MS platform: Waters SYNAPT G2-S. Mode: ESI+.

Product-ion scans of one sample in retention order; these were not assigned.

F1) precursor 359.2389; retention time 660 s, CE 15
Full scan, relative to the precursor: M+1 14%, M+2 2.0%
359.2361; 100
314.2093; 15
264.1227; 11
188.0664; 9
223.0874; 7
208.0977; 7
313.1654; 7
157.1003; 7
170.9791; 7
315.1794; 6
328.9615; 6

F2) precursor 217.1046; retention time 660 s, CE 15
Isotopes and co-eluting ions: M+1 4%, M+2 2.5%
176.1220; 100
112.0766; 94
134.0966; 79
135.1036; 79
177.0465; 70
160.1134; 67
106.0516; 60
120.0806; 52
175.1466; 48

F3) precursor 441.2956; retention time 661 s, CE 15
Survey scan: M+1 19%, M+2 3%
441.2922; 100
400.9803; 42
385.9627; 25
200.9570; 23
122.9241; 21
170.0284; 20
316.1590; 18
317.1273; 18
176.1589; 16
325.9618; 16

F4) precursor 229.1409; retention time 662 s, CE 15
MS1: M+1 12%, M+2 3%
211.1223; 100
113.1048; 61
223.1647; 57
150.8221; 52
123.9610; 51
170.8863; 45
213.1147; 39
183.0912; 38
205.8882; 38
229.1425; 38
163.1861; 36
173.9823; 36
133.0736; 35
192.8136; 33
141.0753; 30
177.1306; 30
187.2359; 30
203.2592; 30
121.0780; 29
176.1046; 29
220.9967; 29
200.1206; 28
146.0717; 27
136.0868; 27
156.9151; 25
184.1547; 25
185.1801; 25
144.1027; 24
107.0974; 23
123.0775; 23
200.1353; 23
204.9935; 22
189.1401; 22
131.0218; 20
191.0216; 20

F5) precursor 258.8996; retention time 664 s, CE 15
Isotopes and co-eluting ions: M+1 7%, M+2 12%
187.1010; 100
202.1119; 77
212.0332; 73
151.1101; 67
138.1550; 56
123.0793; 52
179.1960; 50
213.0876; 50
220.1687; 46
161.0626; 44
177.1014; 38
230.1871; 35
233.2632; 31
157.0874; 29

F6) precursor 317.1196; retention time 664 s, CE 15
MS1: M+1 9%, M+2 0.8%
317.1222; 100
122.9241; 51
112.9554; 42
217.1489; 32
151.0503; 27
109.8509; 25
303.2703; 20
210.1962; 19
202.9931; 18

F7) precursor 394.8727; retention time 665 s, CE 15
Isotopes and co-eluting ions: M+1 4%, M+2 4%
181.1329; 100
214.1320; 74
309.9096; 55
321.1285; 51
256.2055; 49
377.3708; 47
355.1493; 43
381.2337; 43
216.8332; 40
292.1165; 38
357.2013; 38
124.0219; 32
195.9678; 30

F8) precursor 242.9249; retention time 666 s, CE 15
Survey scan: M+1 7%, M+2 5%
155.9170; 100
186.1282; 79
161.1057; 61
143.8516; 52
103.0507; 49
214.1226; 44
228.1743; 43
119.1095; 41
203.1219; 36
173.1062; 35
169.0873; 33
200.0536; 33
124.0879; 24
162.0988; 24
172.0987; 24
175.1014; 24
190.8572; 24
151.9071; 22
188.9656; 22

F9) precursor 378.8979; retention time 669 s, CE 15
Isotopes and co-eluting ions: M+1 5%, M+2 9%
107.9661; 100
221.0502; 95
172.0826; 92
184.8875; 77
154.9566; 55
149.0576; 52
253.0319; 52
104.9919; 49
297.0981; 48
294.1395; 43
216.8335; 42
192.0500; 40
196.0031; 40
210.0148; 38

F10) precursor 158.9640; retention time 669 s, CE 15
142.0702; 100
115.0508; 72
146.0764; 38
105.0457; 34
143.0698; 34
122.0714; 25
121.0783; 23

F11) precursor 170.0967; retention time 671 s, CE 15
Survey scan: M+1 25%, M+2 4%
170.0999; 100
135.0536; 41
106.9060; 40
129.0527; 40
106.9877; 29
154.0638; 29
152.0614; 28
121.9559; 27
144.0773; 27
156.0790; 26
131.1406; 22
127.0508; 22
118.8702; 20
159.1068; 19
165.9793; 18
106.1033; 18
121.8759; 16
100.8825; 15
105.0196; 15
110.0300; 15
146.1299; 15
164.9991; 15
109.0056; 14
136.1595; 14

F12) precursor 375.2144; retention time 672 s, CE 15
329.7350; 100
345.0693; 95
344.1970; 76
174.1284; 63
331.1692; 58
375.2162; 53
162.9719; 44
212.7763; 39

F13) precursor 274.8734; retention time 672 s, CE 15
201.0461; 100
105.0676; 39
189.0628; 22
244.0464; 22
234.1242; 18
158.0981; 15
200.1430; 15
188.0741; 15
181.0909; 14
134.0957; 12
174.1012; 12
199.0291; 12
197.1044; 12
173.0501; 11
132.0532; 10
136.0830; 9
265.7536; 9

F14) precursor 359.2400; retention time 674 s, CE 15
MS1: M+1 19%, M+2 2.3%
359.2373; 100
197.2227; 21
255.2303; 19
343.3622; 19
172.0309; 15
347.8162; 14
172.1370; 13
314.9597; 12
243.0821; 12
336.1518; 12
342.7943; 12
357.4140; 11
208.0265; 10
317.9328; 10
353.9626; 10
354.1230; 10
222.8859; 10
260.1031; 9
148.8547; 9
196.1593; 9
315.2534; 9
248.7369; 9
340.7752; 9
109.0798; 9
203.8798; 8
337.1666; 8
313.3651; 8
156.9995; 8
290.2032; 8
355.8497; 8
339.1030; 7
142.1259; 7
351.7943; 7
148.9437; 7
104.9742; 7
169.8551; 7

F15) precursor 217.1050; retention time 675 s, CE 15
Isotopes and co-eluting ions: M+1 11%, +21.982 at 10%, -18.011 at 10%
160.0883; 100
162.1019; 75
159.0784; 56
136.0868; 52
128.0514; 49
217.1070; 42
109.0730; 40
139.0526; 37
107.0628; 35
213.9876; 33
163.0346; 31
175.1234; 31
128.0629; 29
176.1415; 28
134.0999; 26
177.1020; 26
130.0653; 24
175.0988; 24

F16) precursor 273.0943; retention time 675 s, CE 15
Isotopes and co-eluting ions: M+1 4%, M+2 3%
158.0940; 100
121.0859; 59
240.1747; 56
159.0929; 48
132.0767; 46
254.2466; 43
191.0898; 37
218.1974; 35
160.8094; 28
232.1757; 28
233.1063; 26
242.8069; 26

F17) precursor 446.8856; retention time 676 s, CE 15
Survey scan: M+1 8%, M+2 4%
106.9493; 100
254.9267; 68
243.8245; 37
228.9112; 33
313.1189; 32
357.1167; 28
167.9888; 25
370.1482; 25

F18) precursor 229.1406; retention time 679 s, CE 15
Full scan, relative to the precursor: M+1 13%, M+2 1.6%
229.1411; 100
100.0770; 95
159.0922; 93
155.0600; 80
128.0522; 64
198.0916; 59
216.7680; 59
106.9031; 54
160.1416; 49
157.1086; 48
160.9108; 46
198.9942; 46
166.9352; 44
106.1235; 44
140.9867; 38
205.0484; 38
223.0210; 38
105.0164; 36
117.8597; 36
149.0370; 36
131.0702; 34
132.0781; 34
171.1059; 33
182.0993; 33
146.0744; 31
210.1274; 31
169.0851; 31
125.9703; 30
184.8569; 30
187.0968; 30
142.9327; 26
195.1057; 26
159.0742; 25
174.1038; 25
195.0236; 25
160.0844; 23

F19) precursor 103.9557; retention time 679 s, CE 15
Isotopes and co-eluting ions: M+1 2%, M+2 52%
101.9885; 100

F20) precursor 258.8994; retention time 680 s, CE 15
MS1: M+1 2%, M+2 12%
209.9453; 100
159.1028; 96
136.0879; 88
179.9134; 81
159.0911; 73
227.0269; 73
253.1602; 73
134.0987; 65
190.1069; 65
174.1296; 62
217.8016; 58

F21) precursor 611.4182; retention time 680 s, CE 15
611.4196; 100
356.0709; 28
294.8168; 20
577.1580; 17
209.9565; 14
216.8410; 14
355.0746; 13
307.9955; 12
605.2870; 9
566.7964; 9
122.9252; 7
233.0559; 7
281.0603; 7
326.9703; 7
273.9914; 7
259.1239; 6
373.6712; 6
355.0624; 6
240.0028; 6
339.0367; 6
471.6846; 6
242.9201; 5
266.9965; 5
420.7985; 5
474.0604; 5
479.2635; 5
182.1599; 4
339.7126; 4
368.1845; 4
400.9820; 4
356.0598; 4

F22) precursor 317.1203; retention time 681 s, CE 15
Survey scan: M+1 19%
317.1188; 100
191.1110; 21
251.1473; 20
114.1009; 20
203.1289; 17

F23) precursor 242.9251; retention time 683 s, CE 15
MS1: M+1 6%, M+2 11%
143.0596; 100
171.0890; 89
113.1475; 77
184.1124; 77
137.0828; 74
202.1415; 71
176.1024; 66
195.7977; 60
123.9804; 57
199.1349; 57
128.0401; 54
145.0735; 51
174.0965; 46
146.8853; 43
160.1123; 43
229.1766; 43

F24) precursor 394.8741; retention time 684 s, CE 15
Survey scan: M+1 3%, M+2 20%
357.1454; 100
122.9260; 44
392.4782; 44
357.1123; 40
349.2346; 33
245.1591; 29
349.3332; 29

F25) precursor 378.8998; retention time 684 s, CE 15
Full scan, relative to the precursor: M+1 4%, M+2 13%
171.0644; 100
298.1310; 81
284.1255; 75
186.9174; 67
170.1602; 58
306.7561; 58
227.7383; 56
185.1497; 44
184.1167; 42
363.1838; 42
213.1017; 39

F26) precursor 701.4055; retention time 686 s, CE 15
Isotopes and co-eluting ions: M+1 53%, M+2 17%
701.4047; 100
272.2966; 6
315.8510; 6
334.2024; 5
501.1120; 5
400.3540; 5
388.0959; 4
606.3199; 4
437.0243; 4
599.1379; 4
333.7299; 4
597.4921; 4
628.1034; 4
568.2209; 4
213.7757; 4
567.5472; 4
365.6752; 3
409.4602; 3
412.4317; 3
430.9100; 3
424.4339; 3
432.1177; 3
687.1318; 3
401.9617; 3
428.2646; 3
435.8691; 3
222.7591; 3
556.5205; 3
698.4189; 3
373.7891; 3
530.2707; 3
695.1197; 3
371.0466; 3
550.3660; 3
616.3871; 3
167.9198; 3

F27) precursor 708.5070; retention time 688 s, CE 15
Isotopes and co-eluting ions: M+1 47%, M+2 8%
663.4485; 100
495.2689; 90
607.3864; 43
327.0771; 29
440.2144; 26
608.3902; 20
551.3195; 19
609.3947; 15
663.4662; 14
665.4516; 14
124.9288; 13
106.9495; 13
597.3821; 13
439.2038; 12
383.1423; 11
114.8913; 9
496.2638; 9
384.1534; 9
370.7661; 9
664.4525; 9
439.1945; 8
328.0817; 8
568.2883; 8
604.0013; 7
616.2183; 7
703.6147; 7
470.9184; 6
501.3114; 6
708.4985; 6
258.9014; 6
490.9068; 6
665.5167; 5
607.4073; 5
436.8642; 5
552.3173; 5
439.8247; 4

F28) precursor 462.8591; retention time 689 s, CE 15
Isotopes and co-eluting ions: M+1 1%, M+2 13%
344.8959; 100
389.1354; 100
122.9219; 90
357.1447; 90
344.9632; 76
444.1857; 61
211.0901; 44
195.1205; 37
111.9366; 34

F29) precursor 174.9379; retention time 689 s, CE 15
135.1000; 100
136.0861; 90
135.0925; 88
144.0816; 77
173.1074; 65
121.0744; 62
148.0934; 62
130.0639; 60
136.0229; 59
136.0166; 56
142.0520; 52
161.0728; 48
158.0679; 45
173.0855; 43
110.0131; 40
164.0453; 38
161.0952; 35

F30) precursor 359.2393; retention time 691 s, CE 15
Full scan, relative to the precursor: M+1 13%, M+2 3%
359.2388; 100
296.9146; 20
182.8684; 14
124.9238; 12
272.1348; 11
227.0100; 10
128.9942; 9
327.3854; 8
323.0833; 8
329.8030; 8
317.7960; 7
337.0364; 7
254.7310; 7
185.2048; 7
158.9691; 6
182.9210; 6
311.9912; 6
315.2007; 6
345.1763; 6
313.8421; 6
332.7855; 6

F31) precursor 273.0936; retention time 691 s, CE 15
174.1040; 100
180.0803; 66
182.0979; 59
235.1745; 50
181.0803; 44
212.2411; 44

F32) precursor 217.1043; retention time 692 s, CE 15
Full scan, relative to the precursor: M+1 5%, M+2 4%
133.0646; 100
175.9702; 57
145.0748; 46
150.1329; 46
175.1316; 46
177.1155; 46
119.0841; 43
187.1222; 36
131.0709; 33
161.0966; 33
175.0325; 25

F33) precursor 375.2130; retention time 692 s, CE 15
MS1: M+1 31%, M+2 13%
375.2155; 100
208.1079; 79
135.0916; 60
293.1922; 56
360.0877; 51
106.9512; 49
274.1921; 49
369.3617; 49
149.1377; 44
305.2363; 44
159.0030; 40

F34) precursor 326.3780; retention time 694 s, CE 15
326.3767; 100
290.7007; 59
259.8347; 57
185.1397; 52
174.8658; 48
173.1793; 43
302.1216; 43
108.0240; 39
218.9785; 38
139.0898; 33
259.0394; 33
271.1587; 32
184.0282; 31
317.2163; 31
147.1636; 30
313.2306; 30
203.0441; 29
285.3145; 29
174.8063; 28
178.0881; 26
198.0209; 26
289.7413; 26
200.2263; 25
271.1838; 25
311.9199; 25
136.0969; 24
159.0148; 24
162.1051; 24
262.2133; 24
152.0408; 23
236.8792; 23
267.9258; 23
280.1317; 23
295.2172; 23
175.8614; 23
128.1567; 22

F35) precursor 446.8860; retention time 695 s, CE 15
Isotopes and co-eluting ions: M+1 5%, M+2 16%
149.0276; 100
419.8127; 73
421.4730; 69
351.8738; 65
431.0651; 62
174.9381; 56
192.0300; 42
348.2390; 40
401.2511; 40
419.3426; 35
266.9285; 33
317.9694; 33
186.9085; 29
387.1254; 29

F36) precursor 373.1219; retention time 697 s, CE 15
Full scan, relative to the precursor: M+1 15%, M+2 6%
112.8972; 100
198.0367; 68
283.2615; 53
259.1733; 50
269.0651; 50
259.0964; 39
239.9951; 37

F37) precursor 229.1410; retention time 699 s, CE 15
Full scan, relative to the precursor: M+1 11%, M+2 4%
229.1397; 100
119.0717; 50
169.0739; 33
175.0738; 33
225.8031; 33
171.8057; 26
118.0614; 24
186.1042; 24
174.1269; 23
173.1132; 22
171.0918; 22
131.0754; 21
203.1158; 17
166.8349; 15
213.1810; 15
193.2241; 14
173.0843; 13
108.0587; 12
174.1024; 11
183.0917; 11

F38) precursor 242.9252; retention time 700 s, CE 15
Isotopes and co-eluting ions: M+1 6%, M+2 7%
217.1465; 100
187.0953; 79
176.9123; 68
147.0850; 66
189.1455; 63
131.9620; 50
143.0757; 50
193.0765; 50
136.0842; 45
204.1194; 39
224.1658; 37
228.1129; 37

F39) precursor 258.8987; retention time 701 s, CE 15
163.0861; 100
221.1699; 84
107.0722; 78
162.1047; 78
215.1297; 70
217.1102; 59
160.1167; 57
111.0603; 54
164.0943; 54
106.0624; 51
174.0999; 41

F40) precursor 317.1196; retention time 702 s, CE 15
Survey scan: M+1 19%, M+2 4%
285.1177; 100
154.0174; 98
292.9687; 89
227.0531; 87
202.1611; 85
145.8918; 78
214.0848; 78
161.0967; 78
154.8247; 74
235.8202; 74
286.0453; 74
180.0642; 65
310.2966; 63
142.0685; 61
176.1479; 61
234.9241; 59
136.0205; 57
181.0995; 54
240.8576; 54
288.2296; 52
301.1652; 52
310.1941; 52
189.1187; 52
131.8463; 50
126.1508; 48
173.0773; 48
283.8091; 48
161.0458; 46
229.8340; 46
254.0443; 43
263.0588; 43
135.0970; 41
265.9474; 41
207.7708; 39
214.0372; 39
232.8126; 39
